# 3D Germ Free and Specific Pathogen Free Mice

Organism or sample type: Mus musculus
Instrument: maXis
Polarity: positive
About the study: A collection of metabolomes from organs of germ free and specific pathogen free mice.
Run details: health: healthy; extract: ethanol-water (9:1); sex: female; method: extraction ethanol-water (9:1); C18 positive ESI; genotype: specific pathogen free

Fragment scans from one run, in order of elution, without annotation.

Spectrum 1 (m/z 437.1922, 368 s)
```text
84.0608(64)
119.0833(69)
133.9597(71)
135.0894(52)
137.0581(53)
161.0256(65)
167.0415(68)
168.0553(68)
181.8916(53)
185.0040(66)
185.1311(50)
214.0061(53)
220.8827(57)
224.8712(68)
235.7947(47)
266.9208(49)
267.1125(93)
303.1200(59)
310.8877(64)
319.1790(58)
337.2131(54)
345.2097(59)
359.2026(65)
374.9348(59)
374.9617(60)
391.1535(48)
435.0646(63)
437.1921(999)
```

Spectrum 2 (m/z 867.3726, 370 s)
```text
184.0752(65)
261.1425(62)
287.7737(54)
301.0375(63)
329.3233(59)
349.0246(50)
357.2126(54)
393.3073(86)
432.3616(71)
437.1950(89)
438.1907(64)
451.3478(56)
452.4211(87)
453.1653(999)
453.2522(85)
454.0589(56)
454.1187(64)
454.1712(282)
454.2495(71)
455.1656(145)
456.1823(139)
456.8121(56)
457.9821(62)
522.7469(61)
565.4063(50)
597.3686(51)
789.1562(52)
813.0622(64)
```

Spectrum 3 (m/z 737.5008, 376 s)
```text
99.0797(98)
117.0873(96)
175.0378(113)
235.1601(102)
312.1577(126)
315.2383(111)
331.2593(109)
335.2220(96)
354.0894(111)
387.2043(124)
409.1377(116)
411.1425(144)
412.9543(131)
437.1848(220)
467.9636(175)
470.3274(111)
497.1964(116)
580.3643(100)
591.4213(124)
640.3346(111)
643.0084(109)
654.3594(105)
678.2961(100)
681.3541(120)
695.7505(100)
711.9620(161)
720.3672(133)
737.4950(999)
```

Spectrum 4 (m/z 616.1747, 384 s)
```text
117.9925(30)
172.8539(27)
224.0105(26)
256.1232(30)
261.2419(26)
265.2509(35)
282.9815(29)
303.1518(29)
306.0383(34)
331.0315(28)
389.0216(27)
416.8781(32)
487.2252(29)
499.1755(28)
539.3149(27)
550.3160(27)
555.1747(35)
557.1635(257)
557.2416(37)
557.6304(26)
558.1688(288)
559.1594(44)
601.1349(32)
602.1666(39)
607.3108(34)
614.1794(142)
614.2755(27)
616.1761(999)
```

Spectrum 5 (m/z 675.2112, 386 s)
```text
90.9738(84)
135.0040(102)
140.0768(99)
157.1021(92)
166.9131(99)
283.1890(90)
313.2758(85)
352.2219(84)
416.1886(116)
462.6598(79)
465.9065(80)
490.8918(104)
500.0067(90)
519.1670(119)
521.1387(89)
548.1919(75)
557.1755(112)
558.1760(85)
594.1545(129)
595.1647(75)
599.1090(79)
614.1802(94)
616.1738(999)
616.6279(102)
617.1835(490)
618.1800(256)
637.1901(85)
656.1791(121)
```

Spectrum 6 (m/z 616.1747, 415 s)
```text
97.1030(104)
164.9235(175)
180.0571(110)
209.1226(89)
216.1751(99)
242.2870(108)
259.1160(91)
303.1898(120)
339.2888(93)
343.7375(103)
374.4153(154)
390.0260(103)
397.2195(108)
457.3090(93)
459.0535(116)
459.2409(91)
486.2560(93)
550.2600(91)
556.9906(120)
557.1714(458)
558.1673(196)
572.2614(93)
573.4746(99)
579.1200(101)
584.0673(122)
601.1540(99)
614.1809(97)
616.1752(999)
```

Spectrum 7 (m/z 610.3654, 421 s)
```text
86.0941(103)
115.0443(155)
184.0738(999)
185.0752(109)
217.0998(87)
231.0872(111)
239.0907(100)
258.0229(94)
281.1854(131)
285.2802(78)
313.2704(100)
317.1863(103)
324.2635(111)
325.2200(92)
328.3391(96)
339.1499(79)
339.2744(113)
342.2099(96)
353.1888(90)
367.6954(103)
467.3966(85)
469.2808(92)
483.1490(81)
509.1559(81)
571.9669(105)
591.4412(87)
607.5512(94)
610.3639(87)
```

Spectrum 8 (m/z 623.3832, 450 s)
```text
86.0942(94)
104.1044(142)
108.0103(92)
141.0523(114)
153.0522(97)
163.1105(92)
184.0717(999)
185.0722(116)
253.2014(157)
255.1703(97)
255.2140(137)
257.1899(92)
291.1893(112)
301.1410(90)
320.9605(107)
336.2454(97)
341.3055(94)
343.2260(114)
344.1346(92)
346.2628(123)
363.3169(90)
370.1310(129)
381.3397(92)
408.9688(99)
498.6868(94)
506.3558(90)
541.3524(125)
621.5505(150)
```

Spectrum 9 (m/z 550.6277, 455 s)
```text
86.0979(164)
105.1129(131)
113.0530(139)
118.0206(133)
125.0012(100)
137.1302(124)
157.1219(116)
165.1609(97)
170.0557(131)
180.9544(106)
184.0696(466)
257.2378(91)
258.2303(102)
288.1849(93)
339.0325(100)
355.2725(95)
358.2010(91)
367.1235(112)
382.9447(93)
400.3476(110)
419.0522(120)
441.1934(97)
454.2278(114)
462.1935(102)
488.2831(110)
519.4927(114)
547.1912(97)
550.6257(999)
```

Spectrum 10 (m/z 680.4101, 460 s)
```text
104.1104(118)
109.0270(118)
117.1496(213)
119.0854(156)
149.1377(201)
173.0786(170)
178.1123(146)
184.0710(999)
185.0823(113)
206.7775(142)
292.1975(137)
313.9547(116)
321.2411(120)
343.2435(120)
378.3680(135)
405.3505(120)
425.3215(191)
427.1930(149)
451.2921(139)
454.2360(180)
465.2452(135)
470.2107(118)
477.3109(118)
560.0625(118)
566.9567(132)
625.4070(142)
678.4438(165)
680.4151(298)
```

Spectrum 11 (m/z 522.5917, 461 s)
```text
97.0462(108)
104.1056(138)
109.1080(148)
133.9734(123)
167.1468(94)
171.0215(115)
184.0713(357)
186.1468(102)
204.1846(133)
236.1184(125)
249.1030(94)
265.1958(85)
298.3633(125)
341.2983(85)
343.1661(96)
349.2174(86)
353.1662(90)
357.2386(86)
373.1815(85)
384.3270(98)
419.2557(113)
462.0226(113)
485.3183(96)
485.3665(110)
489.1709(96)
506.3492(100)
520.5760(169)
522.5933(999)
```

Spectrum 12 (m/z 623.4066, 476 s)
```text
61.0232(55)
86.1034(58)
99.0540(77)
124.9990(46)
129.1106(43)
142.0197(59)
164.9323(41)
166.0691(53)
176.0782(50)
184.0725(999)
185.0772(170)
185.9976(44)
186.0772(72)
186.1142(43)
193.0635(56)
199.1009(49)
203.1747(43)
227.1933(47)
267.1969(49)
321.2331(46)
322.2476(54)
381.1419(47)
391.3618(43)
409.2182(49)
439.3445(68)
483.3628(42)
620.5010(46)
621.4357(52)
```

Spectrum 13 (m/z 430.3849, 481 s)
```text
77.0366(104)
83.0450(93)
85.0257(102)
85.0973(113)
86.0351(86)
96.0909(56)
97.0677(69)
117.0722(87)
118.0831(59)
133.9250(69)
154.9788(69)
166.9206(80)
176.0596(87)
184.0749(58)
201.0436(78)
297.7693(83)
311.1993(96)
311.2935(999)
311.3466(86)
312.2917(216)
312.3471(78)
313.3069(68)
325.3179(59)
328.1621(78)
360.6995(58)
370.2799(62)
428.3647(59)
430.3890(127)
```

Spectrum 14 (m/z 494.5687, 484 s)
```text
89.0576(124)
95.0882(130)
105.0702(124)
111.1148(154)
126.0169(91)
184.0671(119)
184.0860(154)
189.0466(141)
212.1143(161)
213.1463(96)
225.0413(113)
231.2021(91)
242.2814(93)
251.2003(104)
260.0001(104)
269.1340(130)
270.3113(137)
303.6818(132)
339.1389(102)
357.3215(117)
358.2465(93)
401.3827(96)
413.3062(128)
413.3446(167)
433.3582(91)
437.1945(111)
459.2838(91)
494.5621(999)
```

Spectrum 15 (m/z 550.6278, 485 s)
```text
104.0985(110)
184.0703(93)
184.0941(74)
184.9501(84)
186.9479(126)
191.1790(88)
213.0564(75)
218.1441(114)
219.1344(86)
231.2022(81)
257.1011(67)
295.2916(81)
305.1316(79)
321.2460(89)
327.1445(70)
329.2657(105)
366.2523(79)
367.2802(68)
368.9813(89)
408.2260(65)
413.0599(72)
413.3177(77)
415.1958(75)
451.8971(95)
547.3361(81)
548.6298(75)
548.6996(96)
550.6314(999)
```

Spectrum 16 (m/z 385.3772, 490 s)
```text
77.0367(113)
115.0336(113)
125.1302(82)
134.9993(130)
145.0682(123)
145.1006(72)
153.1334(82)
173.1284(96)
186.0655(92)
187.1761(75)
189.0902(62)
189.1695(101)
193.0994(86)
200.1036(79)
202.8773(62)
267.2652(67)
268.7915(87)
283.2625(120)
299.8417(65)
301.0822(70)
323.8984(133)
324.3245(999)
325.3216(96)
338.3777(91)
348.3636(77)
380.1918(65)
383.2664(68)
383.3106(89)
```

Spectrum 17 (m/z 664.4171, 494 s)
```text
86.0979(108)
104.0821(89)
144.0691(133)
149.0189(80)
184.0709(999)
185.0857(120)
222.8844(96)
284.1497(80)
290.2641(119)
314.2299(106)
321.2359(129)
322.2369(120)
348.8461(105)
349.0912(77)
349.2769(85)
355.2801(85)
355.3700(94)
381.2623(77)
388.2418(78)
448.2992(96)
472.9048(106)
481.3895(117)
483.2624(77)
495.1686(96)
503.3774(84)
552.3370(84)
662.4187(78)
662.4954(82)
```

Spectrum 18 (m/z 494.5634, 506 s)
```text
79.0562(100)
107.0518(151)
109.0915(122)
149.1281(85)
187.0701(70)
191.1844(97)
195.1184(93)
217.0880(110)
235.1633(66)
242.2790(126)
258.1506(75)
270.3026(79)
283.1706(102)
283.2859(108)
284.3307(70)
311.1085(87)
323.1511(73)
331.2088(112)
349.2955(135)
357.2274(116)
371.2564(87)
421.2200(70)
425.3015(110)
451.3221(116)
456.3233(83)
457.3133(85)
491.3674(68)
494.5641(999)
```

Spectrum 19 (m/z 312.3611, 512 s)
```text
95.0862(166)
96.0813(226)
105.0661(86)
114.9996(170)
123.1155(159)
156.0946(154)
169.1058(112)
174.1475(189)
195.0851(138)
195.1712(93)
206.0980(84)
209.1255(93)
211.9840(107)
213.1288(103)
230.1303(91)
244.2452(96)
259.8141(93)
268.0956(161)
270.3223(145)
298.2605(121)
312.3610(999)
```

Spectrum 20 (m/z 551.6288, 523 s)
```text
95.0842(204)
113.0613(272)
121.0987(281)
133.0965(234)
136.1240(200)
140.9555(213)
149.1304(289)
163.1031(234)
191.1429(302)
211.2001(230)
213.1692(221)
214.0029(255)
223.8735(298)
241.2005(315)
249.1687(234)
254.1480(225)
298.3631(238)
304.9123(200)
317.2036(213)
409.3546(298)
437.2727(264)
492.1383(208)
497.2404(191)
497.2747(302)
530.3591(247)
548.4610(204)
549.2480(191)
551.6324(999)
```

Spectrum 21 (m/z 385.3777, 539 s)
```text
85.1047(126)
91.0571(154)
93.0655(75)
109.1065(124)
141.0405(116)
149.1329(135)
179.1193(143)
184.0750(86)
184.1019(101)
261.1068(116)
263.2665(100)
274.9368(92)
289.6851(105)
296.3253(85)
323.2902(73)
324.3253(999)
324.3731(88)
324.3860(133)
325.3283(128)
327.3885(77)
333.2775(75)
338.3263(81)
338.3729(100)
342.1911(73)
349.3146(85)
368.3832(79)
383.2957(141)
385.3758(118)
```

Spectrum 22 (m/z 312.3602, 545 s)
```text
94.0615(124)
95.0900(122)
105.0720(99)
123.0795(124)
147.1223(122)
159.1166(69)
160.9700(92)
161.1314(170)
165.9819(120)
214.1135(115)
254.0973(117)
268.1334(92)
296.1422(152)
305.9337(94)
312.3628(999)
```

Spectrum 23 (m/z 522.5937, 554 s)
```text
97.0989(40)
155.0380(60)
163.1131(110)
165.0125(44)
193.1626(47)
197.0777(41)
203.1091(55)
211.0930(96)
211.2173(47)
229.0815(49)
249.0304(53)
258.7093(66)
267.2354(46)
270.3203(52)
271.3129(42)
296.3404(41)
296.7580(46)
298.3559(44)
335.2869(43)
341.1912(47)
367.0848(53)
381.2848(82)
381.3391(52)
404.4581(43)
455.3844(44)
465.3306(46)
520.4143(48)
522.5946(999)
```

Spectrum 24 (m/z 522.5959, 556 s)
```text
95.0842(67)
100.9684(63)
105.0762(62)
109.0665(69)
111.0791(55)
131.0809(67)
153.0541(58)
166.1280(61)
184.0696(53)
219.0929(53)
270.3172(48)
274.2715(50)
283.2657(53)
298.3489(58)
381.2998(58)
381.3188(70)
382.3109(49)
421.7463(93)
427.3864(50)
432.0015(55)
442.4301(73)
461.2825(66)
483.4894(93)
485.3576(49)
505.9176(86)
519.3900(51)
520.5760(90)
522.5980(999)
```

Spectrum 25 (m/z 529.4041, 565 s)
```text
130.0995(192)
174.1368(192)
184.0885(170)
192.0703(220)
195.1016(182)
202.9848(141)
207.1379(160)
248.2033(135)
263.1602(163)
269.1695(132)
284.2769(154)
311.2205(198)
311.2871(141)
315.2206(135)
339.2886(163)
375.3311(179)
382.3730(179)
391.2751(173)
391.3127(270)
413.2734(163)
443.2917(145)
489.3334(129)
497.3958(132)
507.8478(258)
509.3931(148)
526.2243(151)
527.3041(160)
529.4094(999)
```

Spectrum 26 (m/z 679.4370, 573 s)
```text
97.0990(51)
108.0867(71)
111.0832(56)
126.0903(51)
142.9449(67)
195.0618(52)
202.1076(51)
211.1007(59)
213.1140(65)
255.2170(59)
259.1573(51)
265.1457(54)
309.2212(56)
315.2204(52)
321.2282(56)
383.2128(51)
408.2331(53)
423.1880(63)
505.3510(82)
506.3367(63)
518.4054(52)
551.3344(86)
552.3255(59)
607.3920(66)
631.3866(56)
663.4484(110)
677.4021(88)
679.4354(999)
```

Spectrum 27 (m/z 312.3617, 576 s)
```text
75.9985(225)
102.0840(272)
109.1038(246)
139.1090(288)
163.1031(262)
168.0887(230)
172.1254(230)
175.0377(147)
182.1892(214)
184.8877(298)
197.1366(309)
232.1731(220)
238.2766(141)
242.2576(419)
250.2274(293)
251.0393(272)
256.2567(204)
269.2935(235)
270.2795(183)
282.1326(288)
284.2702(356)
285.2934(225)
310.3081(340)
312.3613(999)
```

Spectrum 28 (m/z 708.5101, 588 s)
```text
147.1030(127)
184.0714(248)
201.1112(99)
211.0932(171)
227.1271(215)
227.1691(152)
235.1111(125)
365.3580(105)
441.3015(107)
495.1768(129)
495.2675(551)
496.2660(263)
498.7530(110)
536.2716(107)
541.2363(114)
551.3345(802)
552.3298(369)
598.6457(108)
607.3874(999)
607.4698(132)
608.3889(476)
609.3959(101)
635.4055(105)
663.4550(800)
664.4558(604)
665.4528(145)
704.5602(110)
706.4491(156)
```

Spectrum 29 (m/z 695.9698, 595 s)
```text
87.0440(871)
117.0867(445)
157.0995(260)
200.1207(803)
201.8734(256)
203.1289(999)
215.1633(249)
229.1394(320)
233.1768(437)
252.1714(256)
261.1653(309)
287.1904(419)
319.2094(268)
341.1955(253)
367.2607(256)
413.2689(245)
447.2980(249)
475.3027(245)
508.2813(320)
515.3193(403)
545.3422(256)
605.4457(249)
620.6591(362)
634.0374(249)
663.4490(320)
664.4556(268)
693.4506(460)
695.9661(471)
```

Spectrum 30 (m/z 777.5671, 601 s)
```text
83.0868(145)
98.0672(147)
118.0897(147)
133.0891(247)
175.1747(162)
184.0729(255)
186.0763(145)
186.1224(157)
200.1176(189)
215.1563(186)
233.2346(174)
255.1602(152)
291.2506(169)
305.1699(145)
308.2994(145)
313.1877(145)
322.2049(149)
372.2530(186)
437.7764(149)
473.3416(147)
487.3111(247)
559.1086(147)
607.3903(353)
648.5555(179)
663.4500(362)
665.4562(176)
719.5007(159)
777.5671(999)
```

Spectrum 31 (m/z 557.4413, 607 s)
```text
86.0942(81)
95.0803(69)
132.1024(65)
164.1483(63)
172.0811(61)
180.1024(77)
208.2265(57)
209.1771(72)
219.1694(87)
260.1312(69)
268.2343(70)
357.3127(73)
367.3391(70)
389.3323(57)
403.3920(57)
429.1924(67)
489.4038(67)
502.3425(59)
515.3236(60)
515.4454(72)
530.4646(73)
531.2891(73)
531.4036(61)
554.3885(89)
554.8718(63)
555.4158(143)
555.4916(63)
557.4349(999)
```

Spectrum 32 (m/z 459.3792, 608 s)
```text
111.0521(114)
121.1026(105)
123.1214(166)
132.0955(110)
135.0826(107)
167.0927(107)
185.1553(94)
188.0827(125)
215.1940(193)
226.1307(140)
243.1712(114)
267.0895(112)
269.0814(77)
356.2245(99)
362.3172(136)
370.2226(88)
372.2295(112)
411.2795(85)
411.3237(90)
412.2797(107)
415.3611(94)
417.3532(118)
431.0763(81)
456.3016(103)
457.2150(160)
457.2784(151)
457.3610(188)
459.3803(999)
```

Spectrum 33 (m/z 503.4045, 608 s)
```text
80.9488(444)
97.0559(374)
100.0854(368)
122.1022(409)
125.0990(381)
151.1545(423)
155.1372(389)
168.0629(451)
168.1015(354)
175.1508(347)
209.0850(354)
227.0973(527)
231.1352(402)
319.2390(389)
342.2168(368)
396.0394(472)
422.3668(381)
439.9455(347)
441.3643(374)
447.3060(374)
457.2733(631)
457.3246(354)
463.7971(381)
478.8322(486)
501.2068(374)
501.3903(430)
501.4310(590)
503.4059(999)
```

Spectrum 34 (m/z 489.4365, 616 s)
```text
79.0581(177)
86.0962(112)
181.9535(96)
205.2003(93)
214.1809(100)
216.1023(100)
229.2357(98)
233.1469(122)
234.1557(137)
270.2439(100)
284.8140(91)
297.2831(112)
314.3078(110)
318.7853(108)
333.2129(98)
335.2335(131)
384.1093(100)
419.3785(98)
422.8295(95)
429.3579(218)
431.7792(98)
433.4165(112)
443.3722(118)
447.7907(95)
457.3649(102)
459.0499(116)
487.4040(208)
489.4383(999)
```

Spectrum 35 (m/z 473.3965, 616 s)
```text
109.1041(164)
116.0723(141)
118.0834(148)
163.0755(113)
165.0897(136)
167.0674(122)
172.0449(102)
177.8343(120)
198.0144(129)
203.2118(141)
242.2096(141)
248.2633(138)
251.0807(122)
256.2445(145)
270.2505(131)
271.2777(127)
282.2968(159)
293.2287(102)
298.2814(150)
299.2710(118)
341.9528(102)
342.8246(102)
411.3690(108)
470.3761(127)
471.2297(155)
471.3268(549)
471.3827(510)
473.3931(999)
```

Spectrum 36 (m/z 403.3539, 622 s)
```text
95.0823(118)
101.0563(122)
138.0934(129)
139.1101(120)
144.9772(100)
147.1105(118)
151.1474(109)
208.2066(136)
219.2196(145)
239.1798(72)
260.2533(125)
265.2149(84)
277.1962(136)
277.2591(88)
285.0452(170)
295.3115(100)
312.1332(125)
315.1891(111)
319.2643(116)
320.3094(106)
341.9010(116)
355.2090(97)
357.2086(93)
360.3300(88)
387.3767(118)
401.2074(97)
401.3344(116)
403.3548(999)
```

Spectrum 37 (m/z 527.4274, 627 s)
```text
121.0983(69)
132.1002(68)
150.1323(56)
177.1401(82)
177.1640(69)
191.1486(61)
233.0251(65)
242.0968(68)
255.2300(79)
275.1050(72)
342.2354(68)
345.3203(63)
357.1433(84)
381.3243(63)
381.6776(60)
416.0504(61)
468.0927(73)
469.4355(64)
473.4409(75)
479.4635(62)
481.4111(56)
482.3668(87)
489.4127(70)
521.8650(62)
524.4194(165)
524.5970(157)
525.4119(181)
527.4286(999)
```

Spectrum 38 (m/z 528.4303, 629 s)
```text
97.0697(180)
127.1125(129)
151.1505(145)
161.0911(131)
177.1189(159)
181.1577(129)
191.1788(129)
203.1406(161)
247.2379(150)
252.1019(145)
295.1716(178)
303.2347(136)
363.3245(133)
368.2021(126)
376.3563(129)
397.8099(122)
443.3755(183)
471.3755(122)
473.3920(143)
481.1712(133)
491.4503(119)
501.3494(133)
513.4796(129)
525.4358(159)
525.9645(126)
526.3247(145)
526.4540(122)
528.4274(999)
```

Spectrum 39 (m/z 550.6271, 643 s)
```text
116.0678(48)
123.1126(44)
147.1199(49)
177.1174(55)
179.1060(45)
179.1778(48)
184.0695(48)
198.9942(41)
199.2495(42)
226.9476(53)
228.9464(41)
296.2483(44)
298.3366(47)
317.1080(44)
322.1510(40)
323.1651(42)
350.8238(44)
376.3909(48)
420.0659(44)
469.2845(40)
483.4674(44)
486.4178(44)
487.0537(47)
491.1731(54)
547.4166(86)
547.4604(55)
548.5058(47)
550.6276(999)
```

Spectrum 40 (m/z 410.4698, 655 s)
```text
95.0841(105)
97.0990(91)
107.0887(148)
109.0976(85)
115.9628(105)
123.1169(69)
157.1368(94)
176.0596(98)
186.2253(87)
207.1721(87)
210.2334(93)
214.2547(168)
218.2403(105)
228.2310(90)
235.2453(83)
242.2834(150)
243.2865(88)
244.2852(83)
253.9072(110)
270.9694(93)
275.0257(83)
299.2393(75)
316.7045(98)
352.4265(94)
390.4261(87)
406.2354(71)
408.1930(74)
410.4694(999)
```

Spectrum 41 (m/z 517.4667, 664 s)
```text
141.0616(62)
149.1328(70)
184.8902(80)
199.1567(73)
225.0706(46)
245.1870(46)
267.1251(67)
331.1251(50)
347.1731(44)
347.2879(44)
357.1404(48)
373.9687(60)
407.3820(53)
429.3051(43)
430.8862(45)
449.3472(53)
460.3187(44)
465.7769(42)
473.3848(42)
483.3840(50)
485.0024(57)
485.3396(55)
487.0929(52)
514.5006(49)
515.3528(455)
515.4388(171)
515.4846(88)
517.4664(999)
```

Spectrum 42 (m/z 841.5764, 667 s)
```text
87.0428(846)
101.0962(296)
117.0981(275)
145.0872(396)
159.1392(301)
175.1243(291)
177.1137(270)
200.1206(919)
203.1273(418)
204.1258(291)
229.1404(296)
252.1650(407)
261.1711(285)
284.7061(402)
287.1826(391)
288.1815(270)
314.7338(402)
319.1966(449)
478.3846(280)
495.3011(280)
497.3871(328)
531.3899(275)
571.2725(285)
684.9963(354)
780.0292(280)
833.4227(349)
838.6128(296)
841.5790(999)
```

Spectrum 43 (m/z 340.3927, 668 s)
```text
185.9787(80)
216.9152(52)
240.2262(50)
258.0834(64)
260.8083(89)
272.1063(52)
294.7347(112)
296.2998(45)
299.1433(56)
309.1201(43)
311.8698(43)
325.0585(61)
340.3921(999)
```

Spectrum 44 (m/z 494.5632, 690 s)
```text
121.1004(122)
147.9964(125)
149.1328(122)
154.0792(144)
186.0218(134)
190.9313(149)
209.1769(165)
242.2853(125)
269.2541(127)
284.9977(139)
347.0731(132)
361.3414(129)
376.3058(139)
381.8131(137)
381.9102(172)
391.1490(163)
397.3775(125)
424.8049(151)
453.2830(153)
455.3465(137)
455.3854(192)
457.3381(182)
461.4368(141)
475.0507(146)
491.2829(132)
491.3886(137)
492.3542(127)
494.5643(999)
```

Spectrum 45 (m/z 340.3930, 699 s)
```text
99.0600(132)
115.9995(134)
126.0794(99)
135.0018(87)
155.9855(87)
237.1369(115)
257.1457(113)
293.6883(65)
296.2997(63)
298.3602(81)
298.8927(63)
300.1553(77)
338.3707(93)
340.3937(999)
```

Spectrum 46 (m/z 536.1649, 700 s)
```text
147.0626(172)
149.0434(420)
167.0529(135)
201.1624(131)
223.0567(131)
225.0448(188)
239.0973(139)
270.9831(135)
281.0535(344)
284.3109(139)
286.0296(129)
295.8384(135)
299.0600(999)
300.0588(152)
301.0588(287)
311.3052(123)
331.1946(123)
344.9733(233)
359.0257(214)
360.0339(139)
361.0153(136)
362.9716(127)
392.2240(140)
398.9810(125)
415.0303(182)
416.0367(158)
497.2281(136)
534.3265(129)
```

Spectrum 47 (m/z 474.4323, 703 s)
```text
128.1683(292)
135.0064(599)
135.0757(256)
138.9053(241)
188.9072(251)
200.9510(230)
248.0846(256)
251.1940(302)
270.9797(348)
271.1172(256)
273.1504(312)
284.0729(287)
289.2121(225)
297.1151(246)
301.2066(215)
304.9962(220)
310.9896(323)
354.9769(261)
357.8366(261)
361.2704(220)
401.3271(302)
403.6960(328)
417.3660(241)
417.6906(282)
471.4039(574)
472.3239(579)
472.4277(348)
474.4297(999)
```

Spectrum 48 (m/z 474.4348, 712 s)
```text
80.9462(307)
135.0006(279)
158.9611(256)
175.0272(246)
177.0157(395)
195.1738(251)
196.0690(232)
221.1603(269)
229.0848(260)
233.7629(228)
238.9583(237)
245.1187(260)
252.8757(269)
268.2473(269)
282.9813(260)
284.1897(274)
304.2601(242)
399.0518(288)
411.8763(269)
413.3582(269)
414.1102(256)
445.3575(232)
471.3319(562)
471.4050(274)
472.2174(246)
472.3342(883)
472.4157(483)
474.4386(999)
```

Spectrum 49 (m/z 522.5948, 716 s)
```text
90.9774(79)
120.9845(72)
125.0855(124)
148.9823(81)
158.9624(84)
190.0314(75)
196.9299(86)
217.1901(72)
227.0732(73)
229.0395(76)
232.2032(95)
270.3132(101)
282.2859(92)
318.9938(110)
326.3063(90)
329.7122(78)
345.3383(84)
353.9731(78)
361.3489(79)
365.1034(73)
385.3754(92)
464.3578(75)
474.3058(75)
483.3927(76)
501.8030(73)
511.4990(81)
519.4510(116)
522.5950(999)
```

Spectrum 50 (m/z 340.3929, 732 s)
```text
115.0850(102)
119.1552(35)
134.0174(61)
135.0065(74)
175.0355(86)
294.7558(63)
296.3244(70)
340.3931(999)
```

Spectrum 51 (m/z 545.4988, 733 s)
```text
135.0029(94)
148.9366(79)
155.1401(87)
193.0168(110)
196.8915(92)
216.9243(79)
223.1192(85)
228.2316(90)
252.8889(82)
252.9995(89)
275.0857(89)
279.1992(84)
298.2711(89)
299.2022(80)
309.1381(77)
311.1230(85)
327.2094(82)
341.2805(77)
372.2611(79)
379.0071(82)
400.0500(85)
485.3848(107)
513.4986(94)
538.8633(75)
542.6261(80)
543.3858(77)
543.4730(241)
545.4990(999)
```
